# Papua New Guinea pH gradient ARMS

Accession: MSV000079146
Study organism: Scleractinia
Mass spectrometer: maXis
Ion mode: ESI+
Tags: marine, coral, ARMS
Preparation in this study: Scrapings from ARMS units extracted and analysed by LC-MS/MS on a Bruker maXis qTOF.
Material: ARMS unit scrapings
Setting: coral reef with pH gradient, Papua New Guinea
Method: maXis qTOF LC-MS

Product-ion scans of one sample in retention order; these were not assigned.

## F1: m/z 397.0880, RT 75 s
          m/e    norm. int.
===========================
      113.030            19
      131.044           100
      132.052            12
      139.029            17
      140.017            15
      157.034            18
      165.019            13
      175.014            12
      185.053            13
      190.840            12
      190.993            18
      191.974            13
      199.073            14
      203.912            16
      217.010            14
      218.016            13
      224.920            13
      231.040            24
      232.058            13
      232.935            13
      236.261            12
      263.016            26
      275.025            14
      305.886            17
      308.198            12
      312.918            16
      329.004            15
      353.066            12

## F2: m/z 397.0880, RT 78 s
          m/e    norm. int.
===========================
      105.978            35
      113.036            32
      116.945            13
      130.049            19
      131.045           100
      132.045            12
      136.059            13
      140.060            12
      143.043            13
      150.070            17
      169.037            17
      191.994            13
      199.067            12
      201.995            13
      204.931            15
      209.008            17
      214.927            14
      231.038            21
      232.046            15
      235.014            15
      236.016            12
      256.082            12
      263.016            21
      297.860            13
      317.196            14
      321.025            13
      327.213            15
      369.749            14

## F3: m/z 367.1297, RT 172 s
          m/e    norm. int.
===========================
       97.991            15
      100.992            18
      109.113            15
      124.992            16
      140.022            16
      145.021            27
      158.011            17
      166.120            17
      189.043            71
      207.053            44
      215.060            33
      219.128            16
      233.070           100
      234.069            16
      251.083            51
      253.085            23
      259.081            16
      266.956            16
      276.118            17
      276.995            16
      277.097            77
      281.211            15
      321.120            27
      322.127            16
      339.226            16
      347.162            23
      357.232            17
      365.178            25

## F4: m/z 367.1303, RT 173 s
          m/e    norm. int.
===========================
      100.992            16
      136.917            15
      145.016            16
      163.027            25
      164.039            21
      181.095            16
      188.918            15
      189.044            64
      198.936            18
      207.055            38
      213.122            17
      215.050            20
      217.867            15
      231.020            21
      233.071           100
      249.079            16
      251.080            30
      258.895            16
      266.923            20
      268.862            19
      277.097            75
      279.173            16
      281.188            16
      295.078            19
      321.122            59
      347.173            45
      348.164            23
      365.186            25

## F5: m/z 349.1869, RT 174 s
          m/e    norm. int.
===========================
      109.103            12
      119.956            11
      124.098            13
      139.027            10
      140.083            16
      183.036            10
      185.032            11
      189.041             8
      191.916            10
      195.142             8
      196.939            13
      208.151             9
      210.045             7
      212.101             7
      216.945             7
      218.893            11
      219.034            16
      223.136            12
      226.903            11
      230.920            19
      241.938            14
      255.095            12
      260.081            15
      263.117            11
      274.959            11
      277.062            10
      290.193             7
      349.183           100

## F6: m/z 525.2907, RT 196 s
          m/e    norm. int.
===========================
      129.104            12
      130.083            11
      148.117            14
      185.091            13
      187.111            10
      221.101             8
      227.113            11
      231.147            10
      231.901             8
      304.127             8
      307.154            11
      325.225             8
      344.189            10
      347.119             8
      351.176             9
      375.157            12
      382.894             8
      387.892            14
      396.864             9
      396.975            11
      403.876             9
      422.696            16
      440.670             9
      448.483            15
      461.678            14
      521.892            10
      523.260             8
      525.284           100

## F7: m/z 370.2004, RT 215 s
          m/e    norm. int.
===========================
       95.086            28
       96.078             7
       98.060            10
      110.056             8
      112.075             8
      113.110             9
      114.022             7
      123.081            20
      128.070            36
      130.085            12
      131.088            10
      139.086           100
      140.071            19
      140.107            47
      141.095            16
      142.090            23
      143.100            10
      145.018             8
      157.098            35
      158.117            15
      167.080            20
      168.068             8
      169.026            10
      185.093            54
      185.135             8
      188.103             7
      245.066             8
      284.122             8

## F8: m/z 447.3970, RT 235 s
          m/e    norm. int.
===========================
      101.951             5
      107.969             4
      162.026             5
      191.112             4
      196.097             4
      199.962             6
      200.948             6
      210.180             7
      212.211             6
      222.186             9
      237.210             7
      238.213             6
      249.133             4
      264.883             5
      282.983             5
      289.874             6
      299.994             4
      306.126             4
      312.008             5
      319.046             5
      331.844             6
      332.370             5
      369.811             4
      427.354             4
      429.370             8
      429.402             8
      445.324             5
      447.393           100

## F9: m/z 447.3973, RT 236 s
          m/e    norm. int.
===========================
      145.069            10
      147.080             9
      158.968             8
      161.093            10
      162.912            10
      179.913             9
      201.095             9
      210.187            11
      212.200            10
      213.213             8
      222.184            18
      223.192            10
      236.203             8
      237.134            12
      237.207             8
      238.218             7
      268.921            10
      282.903            10
      283.992            11
      295.906            13
      329.207             8
      338.186            13
      381.207             8
      391.412            10
      429.375            11
      429.382             9
      430.395             7
      447.395           100

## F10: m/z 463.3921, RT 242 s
          m/e    norm. int.
===========================
      111.100             8
      130.106             9
      162.019             6
      180.009             9
      188.926             8
      208.166             9
      211.018             6
      224.201             9
      226.214             7
      235.125             8
      237.204            11
      239.219             6
      240.008             6
      241.070             7
      252.237             8
      264.018             8
      287.082             9
      295.003             7
      343.672            11
      352.390             7
      363.133             6
      364.887             9
      389.905             6
      420.372             6
      445.370             7
      446.397            14
      461.402            17
      463.392           100

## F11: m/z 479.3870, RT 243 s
          m/e    norm. int.
===========================
       96.079             5
      112.083             4
      138.997             4
      220.167             3
      223.022             4
      224.204             3
      229.199             4
      237.204             5
      238.152             3
      267.070             5
      279.066             4
      281.031             4
      311.048             4
      324.916             4
      342.997             5
      350.848             5
      389.013             4
      394.145             4
      415.359             4
      425.352             3
      443.365            16
      444.369            18
      445.404             3
      461.374            50
      462.374            17
      463.361             6
      477.048             5
      479.383           100

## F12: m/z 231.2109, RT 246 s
          m/e    norm. int.
===========================
       95.085             3
       96.079             3
      107.086             5
      110.095             3
      118.108             3
      119.116             3
      132.054             3
      132.125             3
      139.136             3
      145.136             3
      152.142             4
      158.998             3
      162.991             3
      174.133             3
      178.159             4
      196.172             3
      201.176             3
      208.198             7
      209.074             3
      209.191             5
      210.184             6
      215.084             6
      217.195             6
      222.209             9
      224.202            19
      225.203             6
      228.998             3
      231.209           100
